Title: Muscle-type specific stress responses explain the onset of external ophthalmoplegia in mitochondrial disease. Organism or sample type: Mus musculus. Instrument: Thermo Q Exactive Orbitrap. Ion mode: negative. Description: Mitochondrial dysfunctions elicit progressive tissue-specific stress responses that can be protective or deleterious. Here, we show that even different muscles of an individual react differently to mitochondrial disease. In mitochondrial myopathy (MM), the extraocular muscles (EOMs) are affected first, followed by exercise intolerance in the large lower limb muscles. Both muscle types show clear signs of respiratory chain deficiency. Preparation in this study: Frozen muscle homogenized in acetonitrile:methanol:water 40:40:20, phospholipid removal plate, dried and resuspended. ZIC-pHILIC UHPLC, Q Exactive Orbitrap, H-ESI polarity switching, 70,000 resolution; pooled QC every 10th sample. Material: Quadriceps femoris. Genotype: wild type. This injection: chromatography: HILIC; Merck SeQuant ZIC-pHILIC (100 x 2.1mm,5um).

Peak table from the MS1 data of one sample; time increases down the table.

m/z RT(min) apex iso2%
60.980 5.50 7.3e6 -
61.005 5.50 1.9e6 -
94.981 5.50 4.7e5 -
59.997 5.50 2.8e5 -
147.045 5.54 4.0e5 -
111.020 5.58 5.7e6 -
243.062 5.58 3.7e6 -
89.048 5.58 3.7e6 -
327.045 5.58 7.7e5 -
408.141 5.58 5.9e5 -
178.018 5.58 5.3e5 -
187.038 5.58 3.1e5 -
333.094 5.60 8.9e5 -
371.009 5.60 6.2e5 -
147.030 5.60 4.9e5 -
227.202 5.60 4.8e5 -
221.012 5.61 1.4e6 -
157.048 5.61 3.9e5 -
89.047 5.63 8.6e6 -
135.066 5.63 8.3e6 -
265.044 5.63 2.4e6 -
305.037 5.63 1.4e6 -
101.025 5.63 6.7e5 -
244.066 5.63 5.6e5 -
157.123 5.63 3.6e5 -
225.098 5.65 1.3e6 -
87.045 5.65 7.7e5 -
89.033 5.67 1.8e6 -
189.058 5.67 1.1e6 -
89.003 5.69 5.7e6 -
72.993 5.69 8.2e5 -
334.896 5.69 4.0e5 -
59.985 5.71 4.4e5 -
129.056 5.73 5.3e5 -
71.014 5.75 2.7e6 -
400.868 5.75 4.5e5 -
89.020 5.79 3.8e6 -
89.030 5.79 2.1e6 -
140.978 5.81 7.1e5 -
60.980 5.83 3.8e6 -
61.006 5.85 5.9e6 -
89.014 5.85 1.3e6 -
91.031 5.85 9.1e5 -
135.031 5.87 3.0e6 -
89.115 5.87 1.1e6 -
89.048 5.89 8.7e6 -
60.981 5.89 4.8e6 -
61.006 5.89 4.6e6 -
89.032 5.89 2.3e6 -
129.017 5.89 2.1e6 -
221.012 5.89 4.6e5 -
187.048 5.91 5.5e5 -
89.033 5.95 1.5e6 -
89.046 5.98 8.4e6 -
197.006 6.00 3.2e6 -
87.009 6.00 3.0e6 -
89.016 6.00 2.2e6 -
201.038 6.00 1.5e6 -
262.977 6.00 1.2e6 -
240.996 6.00 7.5e5 -
173.007 6.00 6.7e5 -
236.998 6.00 5.5e5 -
179.056 6.02 4.4e6 -
186.046 6.02 4.2e6 -
61.988 6.04 2.8e6 -
302.970 6.04 5.6e5 -
60.980 6.06 3.1e6 -
101.025 6.06 6.4e5 -
89.003 6.08 5.5e6 -
103.041 6.08 3.4e6 -
219.014 6.08 1.1e6 -
315.034 6.08 9.3e5 -
273.157 6.08 8.2e5 -
136.028 6.08 4.9e5 -
86.025 6.08 4.2e5 -
59.014 6.10 5.0e6 -
129.031 6.10 2.1e6 -
161.057 6.10 1.7e6 -
337.016 6.10 5.1e5 -
293.052 6.12 1.6e6 -
193.072 6.12 1.4e6 -
283.264 6.12 8.5e5 -
267.110 6.12 3.5e5 -
119.035 6.14 1.6e6 -
134.023 6.14 7.5e5 -
59.014 6.16 8.4e6 -
146.966 6.16 1.6e6 -
63.992 6.16 6.6e5 -
172.987 6.16 3.9e5 -
74.025 6.16 2.3e5 -
62.001 6.18 5.0e5 -
116.036 6.18 4.6e5 -
152.002 6.24 7.1e5 -
96.970 6.24 3.6e5 -
272.921 6.24 3.2e5 -
145.984 6.26 4.2e5 -
60.980 6.27 8.5e6 -
128.035 6.27 2.9e6 -
59.014 6.29 4.1e6 -
100.986 6.31 6.8e6 -
